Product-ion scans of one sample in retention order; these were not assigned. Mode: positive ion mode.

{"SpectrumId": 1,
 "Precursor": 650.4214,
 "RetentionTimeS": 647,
 "peaks": [[371.188,100],[353.176,47],[373.187,35],[352.172,34],[372.190,20],[271.084,20],[370.189,18],[355.178,18],[215.058,17],[354.181,14],[350.154,14],[334.158,11],[391.196,10],[650.424,10],[351.162,9],[332.141,9],[289.095,7],[369.189,7],[647.432,6],[389.193,6],[648.431,6],[173.011,6],[284.091,6],[299.112,6],[374.191,5],[321.240,5],[296.104,5],[308.179,5]]}

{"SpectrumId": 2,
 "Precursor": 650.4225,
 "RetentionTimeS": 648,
 "peaks": [[371.188,100],[353.177,40],[373.188,40],[352.171,30],[215.057,23],[370.190,22],[350.154,20],[372.189,18],[355.179,16],[334.159,15],[271.084,14],[391.195,14],[650.422,11],[299.114,11],[354.181,11],[351.162,10],[369.188,9],[647.430,8],[332.143,8],[284.093,8],[389.199,6],[289.095,6],[321.236,6],[374.190,6],[308.181,6],[273.078,6],[648.431,6],[297.099,5]]}

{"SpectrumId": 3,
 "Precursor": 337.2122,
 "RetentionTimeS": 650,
 "peaks": [[133.099,100],[219.132,100],[107.086,73],[91.054,72],[135.114,69],[137.098,64],[102.015,60],[149.092,56],[249.160,55],[166.094,50],[187.114,50],[203.180,50],[124.990,48],[182.053,47],[183.036,47],[201.162,47],[197.078,46],[243.085,46],[139.002,45],[263.246,45],[123.119,44],[109.113,43],[151.077,43],[153.060,43],[179.076,43],[154.119,42],[157.050,42],[227.138,42]]}

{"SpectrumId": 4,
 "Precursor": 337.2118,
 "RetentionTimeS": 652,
 "peaks": [[141.130,100],[119.085,88],[121.104,86],[113.060,85],[95.090,79],[213.081,75],[105.071,72],[87.895,71],[122.115,64],[95.051,63],[98.976,61],[170.060,60],[155.038,60],[248.128,58],[147.116,56],[173.134,55],[245.229,55],[91.054,51],[131.091,51],[267.137,51],[259.133,50],[157.102,49],[313.205,49],[207.152,49],[136.128,48],[183.173,47],[56.023,46],[156.035,46]]}

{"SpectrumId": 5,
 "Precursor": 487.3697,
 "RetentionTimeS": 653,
 "peaks": [[355.215,100],[337.204,62],[373.227,29],[485.367,29],[356.217,28],[338.208,21],[374.225,19],[123.119,16],[357.219,15],[321.279,14],[141.126,13],[161.132,13],[484.344,12],[245.240,11],[228.214,10],[243.088,10],[398.230,10],[208.114,9],[359.203,9],[396.098,9],[289.122,9],[165.984,8],[317.225,8],[160.122,8],[287.151,8],[462.668,8],[121.100,8],[106.068,8]]}

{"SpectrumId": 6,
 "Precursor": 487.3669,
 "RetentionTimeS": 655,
 "peaks": [[487.360,100],[355.213,22],[373.220,20],[337.204,11],[485.361,9],[356.228,7],[253.262,4],[321.282,4],[338.203,4],[305.154,4],[359.208,3],[409.969,3],[374.219,3],[299.260,3],[318.228,3],[318.736,3],[250.004,3],[136.072,3],[133.104,3],[163.047,3],[248.169,3],[298.107,3],[336.813,3],[189.077,3],[281.249,3],[137.096,3],[284.171,3],[330.720,3]]}

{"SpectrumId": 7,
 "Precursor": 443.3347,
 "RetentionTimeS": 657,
 "peaks": [[443.335,100],[165.091,33],[261.127,7],[140.067,6],[355.209,6],[119.087,5],[205.123,4],[203.184,4],[219.130,4],[123.113,4],[337.188,4],[356.244,3],[187.146,3],[105.067,3],[112.031,3],[161.091,3],[193.124,3],[214.089,3],[96.079,3],[146.066,3],[179.008,3],[200.100,3],[221.050,3],[428.922,3],[133.102,3],[175.149,3],[251.194,3],[315.814,3]]}

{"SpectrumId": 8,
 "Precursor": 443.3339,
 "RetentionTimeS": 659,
 "peaks": [[443.334,100],[165.089,34],[374.211,8],[273.257,7],[355.213,7],[172.059,7],[109.104,7],[325.800,6],[137.097,6],[121.106,6],[147.114,6],[294.244,6],[337.193,6],[166.124,6],[203.177,5],[301.099,5],[338.262,5],[107.084,5],[303.027,5],[177.096,5],[187.013,5],[231.203,5],[144.949,5],[161.095,5],[142.058,5],[175.112,5],[231.172,5],[259.073,5]]}

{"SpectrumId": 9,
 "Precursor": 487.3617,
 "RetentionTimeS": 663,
 "peaks": [[487.360,100],[355.218,14],[485.362,10],[343.223,10],[359.821,7],[321.216,7],[215.117,7],[305.169,7],[404.793,7],[373.197,6],[311.293,6],[319.064,6],[231.021,6],[241.028,6],[373.222,6],[328.701,6],[463.271,6],[202.998,6],[278.052,6],[484.370,6],[98.975,6],[119.051,6],[144.065,6],[341.249,6],[362.167,6],[485.251,6],[391.286,5],[449.238,5]]}

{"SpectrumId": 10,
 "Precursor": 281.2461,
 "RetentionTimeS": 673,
 "peaks": [[149.024,100],[253.136,49],[223.123,36],[232.126,31],[150.025,29],[202.101,27],[95.089,23],[149.129,23],[209.106,22],[227.108,20],[135.115,19],[208.096,19],[125.096,19],[215.106,18],[224.127,16],[230.134,14],[236.119,13],[121.032,13],[204.227,12],[217.122,12],[232.101,12],[168.142,11],[213.090,11],[227.161,11],[246.119,11],[207.203,11],[236.877,11],[220.105,11]]}

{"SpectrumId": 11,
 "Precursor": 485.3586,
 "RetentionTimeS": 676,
 "peaks": [[485.358,100],[483.349,9],[245.107,8],[240.042,8],[212.913,7],[318.323,7],[482.383,7],[321.281,7],[344.219,7],[204.105,6],[301.158,6],[167.041,6],[233.017,6],[321.075,6],[129.071,6],[97.994,6],[219.218,6],[353.291,6],[355.150,6],[239.243,6],[349.150,6],[356.207,6],[185.121,6],[197.084,6],[273.188,6],[321.797,6],[166.094,6],[180.891,6]]}

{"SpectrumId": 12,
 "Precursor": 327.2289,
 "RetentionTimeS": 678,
 "peaks": [[327.228,100],[303.181,11],[285.167,10],[190.128,9],[251.055,9],[325.207,9],[283.213,8],[133.104,8],[136.079,8],[231.215,8],[165.117,8],[171.114,8],[181.164,8],[177.968,7],[210.893,7],[177.157,7],[305.065,7],[134.060,7],[266.092,7],[189.014,7],[267.056,7],[286.170,7],[205.185,7],[95.055,7],[135.116,7],[174.984,7],[109.100,6],[125.972,6]]}

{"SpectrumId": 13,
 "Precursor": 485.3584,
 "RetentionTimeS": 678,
 "peaks": [[485.362,100],[109.113,10],[227.113,10],[140.063,10],[267.082,10],[441.353,9],[164.081,9],[448.380,8],[382.322,8],[303.176,8],[158.993,8],[275.932,8],[185.118,8],[142.991,7],[482.333,7],[274.929,7],[386.727,7],[465.353,7],[165.089,7],[217.075,7],[444.124,7],[465.190,7],[483.382,7],[253.189,7],[321.279,7],[372.998,7],[123.117,7],[160.088,7]]}

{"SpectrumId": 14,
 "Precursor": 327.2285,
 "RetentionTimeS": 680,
 "peaks": [[327.228,100],[303.189,19],[267.155,12],[116.982,10],[147.116,10],[154.089,9],[241.216,9],[157.017,9],[187.114,9],[121.994,9],[199.103,8],[133.977,8],[122.100,8],[126.964,8],[297.201,8],[99.026,8],[106.086,8],[260.124,8],[241.155,7],[286.188,7],[123.119,7],[135.121,7],[144.091,7],[173.017,7],[213.000,7],[93.077,7],[158.993,7],[213.941,7]]}

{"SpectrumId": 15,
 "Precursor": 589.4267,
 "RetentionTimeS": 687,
 "peaks": [[589.429,100],[301.146,17],[282.129,9],[493.991,7],[318.169,7],[304.261,7],[153.889,7],[399.206,7],[269.131,7],[425.025,6],[129.973,6],[187.014,6],[301.178,6],[321.240,6],[409.249,6],[137.129,6],[181.129,6],[227.123,6],[387.345,6],[246.281,6],[285.100,6],[346.139,6],[379.235,6],[179.144,6],[351.254,6],[119.086,6],[159.981,6],[549.160,6]]}

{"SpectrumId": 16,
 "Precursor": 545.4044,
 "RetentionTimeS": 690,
 "peaks": [[545.403,100],[521.252,7],[531.689,6],[113.134,6],[296.270,6],[331.274,5],[207.020,5],[206.783,5],[109.100,5],[151.113,5],[347.194,5],[191.171,5],[423.211,5],[213.046,5],[314.910,5],[343.220,5],[530.086,5],[141.107,5],[293.178,5],[305.187,5],[399.333,5],[411.746,5],[146.100,5],[300.142,5],[121.096,4],[204.770,4],[377.121,4],[136.079,4]]}

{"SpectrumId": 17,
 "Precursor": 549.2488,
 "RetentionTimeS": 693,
 "peaks": [[549.247,100],[521.250,30],[433.200,15],[493.271,13],[523.257,13],[448.236,11],[522.256,10],[461.197,10],[546.487,10],[449.236,10],[547.400,9],[513.292,9],[531.297,9],[177.109,8],[546.404,8],[487.259,6],[95.092,6],[185.029,6],[257.004,6],[171.124,6],[257.135,6],[275.123,6],[295.200,6],[189.123,6],[141.997,6],[166.168,6],[284.308,6],[285.147,6]]}

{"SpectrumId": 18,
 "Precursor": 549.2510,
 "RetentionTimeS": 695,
 "peaks": [[549.252,100],[523.269,38],[521.253,35],[546.404,24],[505.267,20],[522.260,16],[534.332,15],[433.197,15],[463.217,15],[477.235,14],[154.099,14],[307.114,14],[495.278,13],[450.237,13],[546.486,13],[422.236,12],[121.100,12],[218.022,11],[506.250,11],[203.174,11],[515.285,11],[494.258,11],[214.075,11],[305.135,11],[449.271,11],[479.454,11],[358.033,10],[513.281,10]]}

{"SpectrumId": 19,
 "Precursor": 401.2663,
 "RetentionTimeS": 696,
 "peaks": [[401.265,100],[135.115,12],[203.181,7],[95.087,6],[145.103,6],[399.303,6],[223.034,6],[299.232,5],[287.957,5],[341.242,5],[153.990,5],[203.061,5],[175.987,5],[152.080,5],[352.880,5],[173.017,4],[240.948,4],[140.014,4],[177.163,4],[249.015,4],[289.284,4],[343.183,4],[206.077,4],[213.165,4],[245.941,4],[113.060,4],[115.963,4],[187.920,4]]}

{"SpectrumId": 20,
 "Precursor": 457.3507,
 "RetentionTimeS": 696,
 "peaks": [[457.350,100],[177.168,12],[163.151,11],[411.369,9],[191.178,9],[208.177,8],[297.261,8],[165.089,7],[229.193,6],[203.180,6],[217.200,6],[161.131,6],[95.086,5],[133.120,5],[315.263,5],[178.103,5],[179.014,5],[147.120,5],[261.136,5],[412.989,5],[112.091,5],[137.131,5],[179.134,5],[267.205,5],[287.131,4],[311.192,4],[149.132,4],[168.016,4]]}

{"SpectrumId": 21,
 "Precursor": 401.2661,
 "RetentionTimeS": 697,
 "peaks": [[401.265,100],[299.235,12],[135.115,9],[113.061,9],[137.127,7],[299.188,6],[163.150,6],[95.086,5],[116.971,5],[180.101,5],[169.992,5],[107.090,5],[273.083,5],[201.879,5],[139.072,5],[247.928,5],[360.191,5],[189.162,5],[87.914,5],[231.220,5],[189.011,4],[280.131,4],[314.222,4],[204.983,4],[341.245,4],[391.290,4],[165.165,4],[331.219,4]]}

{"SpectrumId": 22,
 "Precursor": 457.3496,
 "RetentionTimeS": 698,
 "peaks": [[457.350,100],[411.366,18],[109.102,17],[135.116,14],[189.162,10],[231.145,9],[412.369,9],[191.177,9],[93.073,8],[401.254,8],[118.062,8],[133.102,8],[297.256,7],[192.986,7],[156.102,7],[217.195,7],[299.192,7],[175.145,6],[142.030,6],[254.056,6],[297.163,6],[203.030,6],[203.180,6],[293.157,6],[161.133,6],[163.150,6],[169.032,6],[220.167,6]]}

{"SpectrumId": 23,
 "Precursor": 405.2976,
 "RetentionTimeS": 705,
 "peaks": [[405.295,100],[198.997,13],[184.074,12],[299.191,11],[169.024,10],[201.176,10],[94.991,10],[285.795,9],[173.009,9],[197.092,9],[239.066,9],[291.105,9],[371.310,9],[240.991,8],[224.035,8],[139.990,8],[305.128,8],[324.155,8],[193.990,8],[337.188,8],[218.130,8],[157.019,8],[203.021,8],[300.186,8],[342.204,8],[111.010,8],[113.983,8],[133.928,8]]}

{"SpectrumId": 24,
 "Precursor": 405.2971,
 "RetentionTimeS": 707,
 "peaks": [[405.298,100],[169.032,20],[345.241,14],[256.151,14],[253.062,14],[181.169,13],[187.996,13],[174.963,13],[307.313,13],[162.129,12],[191.174,12],[317.820,12],[173.135,12],[263.198,12],[326.796,12],[184.071,12],[307.828,12],[361.264,12],[139.967,12],[179.112,12],[188.032,11],[199.019,11],[143.000,11],[334.824,11],[147.079,11],[107.090,11],[206.243,11],[171.067,11]]}

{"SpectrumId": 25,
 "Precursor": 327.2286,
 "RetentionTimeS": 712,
 "peaks": [[327.229,100],[325.273,11],[199.039,11],[150.125,9],[186.012,9],[168.983,9],[285.286,9],[173.093,8],[240.877,8],[325.219,8],[204.102,8],[247.246,8],[215.887,8],[220.870,8],[256.895,8],[131.087,8],[121.103,8],[228.898,8],[241.077,8],[221.869,8],[251.200,8],[282.288,8],[319.231,8],[83.941,8],[112.012,8],[169.159,8],[299.195,8],[223.860,7]]}

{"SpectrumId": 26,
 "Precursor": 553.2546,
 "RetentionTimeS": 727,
 "peaks": [[553.255,100],[551.261,64],[419.190,28],[523.275,22],[534.525,21],[282.281,18],[284.289,16],[249.115,15],[152.055,14],[173.076,14],[379.292,14],[247.236,13],[439.222,13],[150.135,13],[218.885,13],[109.102,13],[218.010,13],[152.011,13],[219.109,13],[236.220,12],[296.957,12],[391.368,12],[420.188,12],[217.004,12],[293.143,12],[133.086,12],[214.083,12],[422.258,12]]}

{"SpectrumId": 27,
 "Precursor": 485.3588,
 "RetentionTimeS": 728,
 "peaks": [[485.355,100],[483.384,27],[189.000,24],[185.019,24],[357.284,22],[483.334,21],[311.143,20],[209.082,20],[215.006,17],[242.001,16],[224.062,16],[244.997,15],[173.028,14],[234.015,14],[253.071,14],[375.335,14],[147.968,14],[254.910,14],[212.942,13],[383.052,13],[244.096,13],[446.693,13],[217.031,13],[244.136,13],[275.189,13],[213.056,13],[310.053,13],[350.226,13]]}

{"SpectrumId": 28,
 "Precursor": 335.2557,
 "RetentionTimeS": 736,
 "peaks": [[335.253,100],[185.011,21],[151.023,14],[173.132,12],[133.109,10],[167.143,10],[166.879,9],[285.234,9],[135.116,9],[149.021,9],[228.058,9],[183.007,8],[333.276,8],[153.018,8],[251.023,8],[174.988,8],[178.999,8],[219.212,8],[224.211,8],[137.928,8],[167.040,8],[153.087,7],[279.094,7],[283.163,7],[246.237,7],[254.823,7],[184.986,7],[145.061,7]]}

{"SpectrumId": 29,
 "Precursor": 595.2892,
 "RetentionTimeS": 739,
 "peaks": [[595.290,100],[593.274,69],[535.267,17],[533.252,16],[536.274,8],[460.227,7],[534.254,6],[461.232,4],[463.257,3],[566.259,3],[493.258,3],[565.270,3],[521.254,3]]}

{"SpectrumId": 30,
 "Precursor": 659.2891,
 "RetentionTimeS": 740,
 "peaks": [[659.285,100],[335.252,31],[355.261,25],[327.229,25],[310.255,23],[161.135,20],[309.254,18],[381.303,18],[251.912,15],[473.103,15],[177.094,15],[131.085,15],[337.251,15],[343.091,15],[108.088,14],[367.238,14],[78.018,14],[593.897,14],[243.261,13],[447.135,13],[244.077,13],[332.265,13],[149.106,13],[243.172,13],[167.105,13],[171.119,13],[229.152,13],[316.899,13]]}

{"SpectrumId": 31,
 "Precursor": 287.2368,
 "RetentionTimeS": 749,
 "peaks": [[287.235,100],[161.131,30],[107.086,29],[163.114,28],[145.101,28],[213.162,27],[199.148,27],[123.117,26],[159.116,25],[147.117,24],[192.871,22],[142.075,22],[269.229,21],[119.084,21],[165.126,21],[135.083,20],[95.087,20],[171.118,19],[285.220,18],[137.097,18],[202.870,17],[175.145,16],[271.241,16],[117.961,16],[210.882,16],[175.114,15],[229.195,15],[272.246,15]]}

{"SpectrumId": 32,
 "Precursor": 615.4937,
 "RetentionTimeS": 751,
 "peaks": [[615.499,100],[321.232,20],[542.258,12],[613.443,12],[541.266,12],[257.186,11],[339.272,11],[343.220,11],[101.022,11],[342.005,11],[345.236,10],[560.274,10],[498.325,10],[513.652,10],[531.207,10],[570.331,10],[344.960,10],[319.256,9],[119.083,9],[303.055,9],[335.108,9],[390.241,9],[582.351,9],[328.237,9],[334.086,9],[120.083,8],[190.995,8],[223.147,8]]}

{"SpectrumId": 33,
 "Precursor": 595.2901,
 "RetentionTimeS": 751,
 "peaks": [[595.289,100],[533.248,84],[593.278,84],[593.424,27],[202.083,27],[535.268,26],[534.251,17],[313.274,14],[536.278,13],[293.210,11],[337.277,10],[592.394,8],[592.667,8],[350.215,8],[372.880,8],[435.269,8],[455.742,8],[148.074,8],[321.232,7],[463.251,7],[135.120,7],[177.056,7],[211.032,7],[565.285,7],[298.937,7],[460.229,7],[174.994,7],[420.981,7]]}

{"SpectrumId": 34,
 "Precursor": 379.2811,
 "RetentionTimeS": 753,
 "peaks": [[170.996,100],[174.992,92],[199.026,90],[189.005,80],[185.010,72],[181.054,50],[152.996,44],[184.986,43],[157.014,42],[379.278,36],[191.001,33],[167.037,33],[195.067,32],[176.987,32],[337.167,32],[142.998,29],[145.016,28],[213.043,28],[172.987,28],[169.017,26],[160.988,24],[199.001,24],[203.020,23],[126.983,23],[130.999,23],[173.014,23],[140.995,22],[156.980,22]]}

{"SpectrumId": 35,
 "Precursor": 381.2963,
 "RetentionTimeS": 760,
 "peaks": [[185.009,100],[170.995,92],[174.990,72],[189.005,70],[199.002,70],[184.985,54],[143.000,47],[153.021,43],[191.000,38],[181.053,38],[199.026,35],[167.036,32],[172.990,31],[187.005,30],[203.022,29],[339.183,25],[169.018,25],[152.994,24],[155.018,24],[157.013,23],[131.001,22],[171.029,22],[98.975,22],[159.007,22],[132.995,22],[165.023,22],[186.982,21],[211.025,20]]}

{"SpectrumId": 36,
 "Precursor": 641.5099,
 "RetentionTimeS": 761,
 "peaks": [[641.510,100],[639.397,18],[343.212,13],[351.250,13],[353.150,13],[607.260,10],[303.301,10],[340.298,9],[452.328,9],[342.161,8],[166.122,8],[133.088,8],[225.105,7],[306.258,7],[339.287,7],[421.450,7],[522.897,7],[340.203,7],[109.098,7],[291.088,7],[357.292,7],[363.177,7],[187.100,7],[245.069,7],[309.129,7],[341.135,7],[357.193,7],[357.242,7]]}

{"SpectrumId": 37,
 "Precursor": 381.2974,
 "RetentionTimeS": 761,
 "peaks": [[185.012,100],[170.995,87],[199.026,81],[174.990,73],[142.999,51],[189.007,46],[131.001,37],[181.053,37],[172.989,34],[176.987,32],[201.020,27],[199.003,27],[187.006,27],[337.164,27],[145.018,26],[184.987,26],[167.035,26],[191.001,26],[153.022,25],[152.992,24],[151.003,22],[195.067,21],[156.987,20],[203.022,19],[167.010,18],[98.975,18],[141.021,17],[213.045,17]]}

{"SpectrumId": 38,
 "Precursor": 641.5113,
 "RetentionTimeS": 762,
 "peaks": [[641.510,100],[337.268,16],[343.220,15],[339.282,15],[359.217,13],[327.217,13],[321.249,12],[172.955,11],[172.004,11],[607.278,11],[397.778,10],[195.177,10],[246.946,10],[639.444,10],[247.165,10],[326.202,10],[562.248,10],[156.082,10],[638.447,10],[210.123,9],[260.997,9],[175.142,9],[260.176,9],[133.072,9],[283.284,9],[359.147,9],[535.238,9],[639.623,9]]}

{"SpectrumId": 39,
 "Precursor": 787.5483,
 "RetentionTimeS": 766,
 "peaks": [[787.543,100],[184.073,46],[525.517,19],[407.339,17],[395.252,16],[406.326,15],[524.489,14],[264.296,14],[434.017,14],[119.090,13],[487.101,13],[417.375,13],[415.288,13],[141.065,12],[264.270,12],[707.277,12],[417.948,11],[443.113,11],[463.673,11],[202.014,11],[358.285,11],[393.188,11],[462.223,11],[503.067,11],[126.094,10],[367.162,10],[308.292,10],[360.146,10]]}

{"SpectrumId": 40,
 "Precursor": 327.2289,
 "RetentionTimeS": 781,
 "peaks": [[327.227,100],[238.883,21],[243.884,20],[221.867,18],[325.226,16],[235.891,16],[210.884,15],[215.885,14],[240.875,14],[212.882,13],[228.893,13],[233.904,12],[211.884,11],[158.878,11],[194.873,10],[245.882,10],[216.886,10],[124.992,10],[148.091,9],[192.872,9],[128.965,9],[172.881,9],[225.896,9],[124.092,9],[139.023,9],[243.044,9],[253.902,9],[231.870,9]]}

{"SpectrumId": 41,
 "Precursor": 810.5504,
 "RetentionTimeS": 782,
 "peaks": [[238.252,100],[480.274,36],[266.284,33],[286.066,31],[252.265,24],[256.266,24],[509.306,23],[336.227,20],[184.071,19],[481.270,19],[508.301,19],[355.266,18],[490.288,17],[267.281,14],[238.278,14],[171.015,13],[494.287,13],[146.028,13],[166.083,13],[792.522,13],[379.227,12],[610.348,12],[314.278,12],[675.274,12],[463.258,12],[521.298,12],[361.788,11],[286.299,11]]}

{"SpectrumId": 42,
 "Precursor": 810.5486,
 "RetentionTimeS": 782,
 "peaks": [[480.266,100],[238.252,56],[286.064,35],[508.303,32],[184.071,31],[266.278,27],[810.543,26],[336.230,25],[267.297,22],[481.275,21],[284.295,18],[808.609,16],[536.320,16],[207.006,15],[168.052,15],[494.294,14],[256.267,13],[166.155,12],[244.068,12],[324.202,12],[204.141,12],[249.241,12],[250.045,12],[253.277,12],[509.308,12],[109.030,12],[409.333,12],[482.284,12]]}

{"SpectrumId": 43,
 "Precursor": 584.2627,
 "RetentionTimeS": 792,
 "peaks": [[299.139,100],[286.130,26],[300.143,23],[227.118,6],[287.135,6],[297.122,6],[584.260,6]]}

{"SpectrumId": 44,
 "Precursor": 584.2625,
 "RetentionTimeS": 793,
 "peaks": [[299.139,100],[286.130,28],[300.142,20],[297.123,6],[584.263,6],[227.117,6],[287.134,5],[301.146,4]]}

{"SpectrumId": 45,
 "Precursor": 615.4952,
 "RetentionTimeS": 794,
 "peaks": [[329.243,100],[337.235,64],[613.448,59],[339.254,46],[330.250,45],[335.216,40],[163.110,35],[333.188,31],[359.162,28],[361.233,27],[140.073,27],[303.231,26],[343.233,26],[509.198,25],[248.206,25],[297.057,24],[391.900,24],[120.090,23],[167.141,23],[466.266,23],[273.990,23],[515.109,23],[312.333,22],[366.233,22],[189.093,22],[199.143,22],[279.226,21],[612.535,21]]}

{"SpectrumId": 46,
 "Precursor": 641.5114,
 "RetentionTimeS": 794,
 "peaks": [[641.511,100],[299.139,14],[300.145,9],[597.467,9],[639.448,9],[299.219,8],[639.411,8],[329.239,8],[123.084,8],[175.070,7],[295.234,7],[339.285,7],[137.133,7],[258.220,7],[359.218,7],[95.084,6],[257.132,6],[303.079,6],[291.248,6],[358.112,6],[257.203,6],[333.189,6],[170.158,6],[547.293,6],[625.453,6],[277.115,6],[363.170,6],[535.076,6]]}

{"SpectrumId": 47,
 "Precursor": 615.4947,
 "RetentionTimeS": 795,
 "peaks": [[615.491,100],[329.243,43],[337.239,19],[613.480,14],[333.191,8],[338.266,8],[224.047,8],[477.093,7],[361.252,7],[599.451,7],[468.135,7],[303.223,7],[471.336,7],[376.040,7],[315.132,7],[435.003,7],[366.972,6],[321.242,6],[338.239,6],[73.880,6],[207.137,6],[323.221,6],[261.221,6],[270.244,6],[148.115,6],[287.697,6],[277.188,6],[547.340,6]]}

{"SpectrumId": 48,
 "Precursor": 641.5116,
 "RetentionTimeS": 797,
 "peaks": [[641.506,100],[285.241,27],[639.456,22],[339.283,17],[191.176,14],[299.136,14],[341.212,13],[360.244,13],[95.086,13],[376.202,12],[355.997,12],[325.204,11],[345.242,11],[135.081,11],[300.203,11],[525.127,11],[258.722,11],[322.229,11],[333.171,11],[338.345,11],[347.182,11],[223.087,11],[264.263,11],[351.183,11],[515.993,11],[367.234,11],[597.433,11],[111.048,10]]}

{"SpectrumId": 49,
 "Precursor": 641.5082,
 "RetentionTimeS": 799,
 "peaks": [[641.510,100],[639.464,32],[253.043,20],[360.226,20],[362.286,20],[639.405,18],[626.338,16],[201.117,16],[365.127,16],[581.191,16],[165.135,16],[325.208,15],[337.273,15],[285.237,15],[308.868,15],[413.175,15],[361.195,15],[638.314,15],[312.832,15],[339.207,15],[187.111,14],[210.218,14],[610.113,14],[433.371,14],[305.246,14],[557.302,14],[566.223,14],[639.133,14]]}

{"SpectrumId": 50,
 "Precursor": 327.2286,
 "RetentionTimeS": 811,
 "peaks": [[327.228,100],[235.894,18],[325.327,16],[325.220,15],[210.882,14],[215.884,12],[243.886,12],[201.210,12],[192.876,11],[219.041,11],[261.901,10],[109.102,9],[191.140,9],[201.134,9],[165.111,9],[100.117,9],[202.877,9],[197.092,9],[284.305,9],[158.996,8],[217.884,8],[233.894,8],[285.100,8],[253.910,8],[116.107,8],[256.266,8],[172.002,8],[230.131,8]]}

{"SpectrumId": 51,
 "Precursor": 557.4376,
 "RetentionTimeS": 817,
 "peaks": [[557.438,100],[270.282,7],[271.289,7],[97.077,6],[191.003,6],[537.534,5],[351.350,5],[133.102,5],[521.544,5],[254.249,5],[251.102,5],[219.171,5],[267.238,4],[315.068,4],[462.779,4],[229.941,4],[261.990,4],[172.101,4],[177.120,4],[285.306,4],[301.041,4],[142.931,4],[283.240,4],[184.883,4],[511.245,4],[313.272,4],[266.287,4],[303.304,4]]}

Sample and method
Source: Homo sapiens
Instrument: maXis
Study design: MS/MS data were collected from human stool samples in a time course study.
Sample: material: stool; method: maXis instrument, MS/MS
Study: Human Stool Study from Human Stool
